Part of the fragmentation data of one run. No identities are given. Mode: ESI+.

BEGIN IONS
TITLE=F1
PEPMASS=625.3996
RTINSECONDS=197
622.420 2
625.393 100
END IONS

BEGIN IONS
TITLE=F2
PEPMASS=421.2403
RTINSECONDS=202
146.971 5
203.042 4
221.051 15
321.145 75
322.153 9
421.235 100
END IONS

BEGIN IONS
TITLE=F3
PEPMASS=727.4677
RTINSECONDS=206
575.503 2
727.459 100
END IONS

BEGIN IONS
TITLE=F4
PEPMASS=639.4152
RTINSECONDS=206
554.302 2
639.408 100
END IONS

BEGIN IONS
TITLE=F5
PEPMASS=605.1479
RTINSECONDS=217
306.900 5
549.079 9
605.142 100
END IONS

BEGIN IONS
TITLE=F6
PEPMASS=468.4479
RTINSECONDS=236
311.297 63
312.298 12
328.324 17
368.356 100
369.356 23
370.356 5
468.444 59
END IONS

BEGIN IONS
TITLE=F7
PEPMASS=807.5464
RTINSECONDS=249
551.501 4
807.545 100
END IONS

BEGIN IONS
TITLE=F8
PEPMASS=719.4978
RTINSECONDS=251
563.504 9
564.509 3
719.491 100
END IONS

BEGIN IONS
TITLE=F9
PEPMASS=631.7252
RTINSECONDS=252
587.698 32
628.417 100
628.907 75
629.432 33
629.903 30
631.722 34
END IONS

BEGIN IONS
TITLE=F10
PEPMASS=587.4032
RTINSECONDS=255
584.387 100
584.893 49
585.402 60
END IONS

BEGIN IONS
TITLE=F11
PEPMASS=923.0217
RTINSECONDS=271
677.975 30
789.990 48
790.993 17
923.009 100
END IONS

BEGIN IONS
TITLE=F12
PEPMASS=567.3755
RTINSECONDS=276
277.178 100
278.180 16
279.191 7
327.162 65
328.168 8
329.172 6
563.379 3
567.373 19
END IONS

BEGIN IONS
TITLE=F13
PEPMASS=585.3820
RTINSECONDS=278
368.353 10
369.360 3
497.296 4
583.364 4
585.381 100
END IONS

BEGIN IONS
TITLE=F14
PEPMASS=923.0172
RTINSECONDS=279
226.944 11
453.953 9
565.973 14
585.385 9
586.380 9
677.977 26
789.993 40
790.986 9
923.014 100
END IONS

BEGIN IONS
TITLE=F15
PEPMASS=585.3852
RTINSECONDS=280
219.173 2
368.355 2
369.362 2
483.273 2
582.352 2
583.366 34
585.380 100
END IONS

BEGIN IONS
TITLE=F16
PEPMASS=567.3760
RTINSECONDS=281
226.950 4
277.178 100
278.181 15
279.193 7
307.214 4
313.189 2
327.163 54
328.168 13
329.177 8
363.271 7
564.376 4
567.374 14
END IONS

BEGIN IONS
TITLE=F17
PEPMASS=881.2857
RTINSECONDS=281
172.109 12
286.037 6
471.108 100
472.108 22
473.104 72
474.106 14
475.104 10
879.599 64
END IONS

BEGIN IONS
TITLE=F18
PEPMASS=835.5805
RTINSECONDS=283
283.022 6
362.928 3
835.576 100
END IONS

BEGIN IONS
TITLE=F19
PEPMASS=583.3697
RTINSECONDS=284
311.298 2
368.355 2
401.199 2
415.176 1
581.355 2
583.366 100
END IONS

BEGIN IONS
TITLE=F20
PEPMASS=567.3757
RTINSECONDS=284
226.951 10
277.178 100
278.186 12
279.194 12
313.183 5
327.164 44
328.165 8
329.179 16
563.375 5
567.375 15
END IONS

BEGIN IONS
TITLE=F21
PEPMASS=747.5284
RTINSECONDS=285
463.254 1
744.511 1
747.524 100
END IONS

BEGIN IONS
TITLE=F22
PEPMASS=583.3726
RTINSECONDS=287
277.181 1
329.177 1
401.199 1
415.183 2
416.178 1
581.369 1
583.368 100
END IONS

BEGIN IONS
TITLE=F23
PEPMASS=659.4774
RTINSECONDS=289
375.206 2
591.494 5
592.502 3
659.471 100
END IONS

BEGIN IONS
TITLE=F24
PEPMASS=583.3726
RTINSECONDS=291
277.178 1
343.156 1
368.354 1
401.198 2
415.180 1
581.364 1
583.369 100
END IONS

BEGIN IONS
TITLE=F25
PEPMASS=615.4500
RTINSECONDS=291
329.245 12
330.249 2
331.174 1
615.448 100
END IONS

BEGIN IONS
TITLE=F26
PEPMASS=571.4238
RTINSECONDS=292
277.178 13
278.182 11
327.162 5
329.171 2
568.382 2
569.362 2
571.421 100
END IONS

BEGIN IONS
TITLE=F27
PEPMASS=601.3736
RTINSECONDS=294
264.206 12
485.256 100
486.258 25
487.258 7
598.401 42
598.903 45
599.392 18
601.375 10
END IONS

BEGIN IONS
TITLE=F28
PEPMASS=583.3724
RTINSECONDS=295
277.177 1
401.200 4
402.205 1
415.181 2
583.368 100
END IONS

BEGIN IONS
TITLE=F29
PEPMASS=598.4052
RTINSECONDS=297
471.238 8
598.400 100
END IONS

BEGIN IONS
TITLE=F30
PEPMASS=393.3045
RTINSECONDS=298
281.169 12
393.302 100
END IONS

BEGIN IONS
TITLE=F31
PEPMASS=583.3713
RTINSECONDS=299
401.199 10
402.201 3
481.283 3
581.365 3
583.366 100
END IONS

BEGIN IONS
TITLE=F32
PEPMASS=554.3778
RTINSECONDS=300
551.332 3
554.374 100
END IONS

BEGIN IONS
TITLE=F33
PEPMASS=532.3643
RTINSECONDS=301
529.367 2
532.361 100
END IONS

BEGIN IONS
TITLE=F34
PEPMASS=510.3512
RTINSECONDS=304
507.297 14
508.320 8
510.349 100
END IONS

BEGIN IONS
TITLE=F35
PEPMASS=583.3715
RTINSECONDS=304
291.121 5
347.180 4
401.198 63
402.198 11
403.205 4
481.286 37
482.290 16
483.292 3
581.360 5
583.367 100
END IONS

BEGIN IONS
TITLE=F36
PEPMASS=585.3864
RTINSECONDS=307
295.186 5
401.198 8
582.400 4
582.909 5
583.366 50
585.379 100
END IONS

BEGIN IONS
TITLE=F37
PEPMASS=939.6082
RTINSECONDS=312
219.175 1
601.362 1
661.408 2
662.415 1
937.577 10
939.599 100
END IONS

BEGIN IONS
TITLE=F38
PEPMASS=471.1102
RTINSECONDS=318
172.110 8
286.034 4
288.031 2
360.333 2
469.387 100
471.105 11
END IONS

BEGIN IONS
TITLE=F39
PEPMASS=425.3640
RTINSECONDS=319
391.258 3
407.293 7
408.297 3
423.328 56
425.362 100
END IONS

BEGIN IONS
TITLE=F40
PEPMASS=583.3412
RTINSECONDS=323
497.282 8
498.282 4
539.323 4
581.373 13
583.333 100
END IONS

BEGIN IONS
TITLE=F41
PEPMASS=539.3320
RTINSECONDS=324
441.221 10
442.220 3
497.283 100
498.282 26
499.286 7
515.286 2
537.353 3
539.328 21
END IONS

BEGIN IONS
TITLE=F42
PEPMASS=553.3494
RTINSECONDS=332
313.188 2
385.165 2
441.217 12
442.224 4
497.283 100
498.283 31
499.290 5
515.289 2
550.637 4
551.630 2
END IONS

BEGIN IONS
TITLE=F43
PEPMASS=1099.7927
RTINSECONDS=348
263.198 2
313.184 34
314.187 5
315.178 2
329.159 2
553.392 100
554.394 35
555.389 10
556.396 1
569.367 33
570.372 9
571.366 5
572.383 1
END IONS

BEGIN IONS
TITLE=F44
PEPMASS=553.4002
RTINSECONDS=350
263.200 4
312.178 1
313.185 100
314.187 19
315.181 5
553.394 39
END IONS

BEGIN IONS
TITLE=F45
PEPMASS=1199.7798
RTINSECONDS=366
1197.758 34
1199.774 100
END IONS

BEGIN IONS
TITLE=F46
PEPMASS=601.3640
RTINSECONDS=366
537.394 2
601.360 100
END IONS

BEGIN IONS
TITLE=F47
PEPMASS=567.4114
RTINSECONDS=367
329.179 100
563.386 25
564.382 65
END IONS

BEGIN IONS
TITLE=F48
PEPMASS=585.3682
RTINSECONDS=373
263.200 7
295.173 5
312.175 21
313.185 100
314.185 27
315.181 5
345.157 83
346.158 16
347.151 9
END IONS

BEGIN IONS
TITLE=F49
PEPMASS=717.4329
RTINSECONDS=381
441.218 13
442.217 3
497.280 100
498.279 38
499.282 4
717.428 18
END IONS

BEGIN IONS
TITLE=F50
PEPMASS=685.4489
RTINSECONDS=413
685.443 100
END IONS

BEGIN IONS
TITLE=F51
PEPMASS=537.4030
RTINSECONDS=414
369.213 1
537.397 100
END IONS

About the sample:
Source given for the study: Marine Actinomycetes
MS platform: micrOTOF-Q II
Preparation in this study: Small-scale cultures in ISP2 medium extracted with butanol; analysed by LC-MS on a micrOTOF-Q II.
Run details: extract: butanol; strain: CNQ750; medium: ISP2; material: culture extract
Data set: 1000Actinomycetes-Butanol
Repository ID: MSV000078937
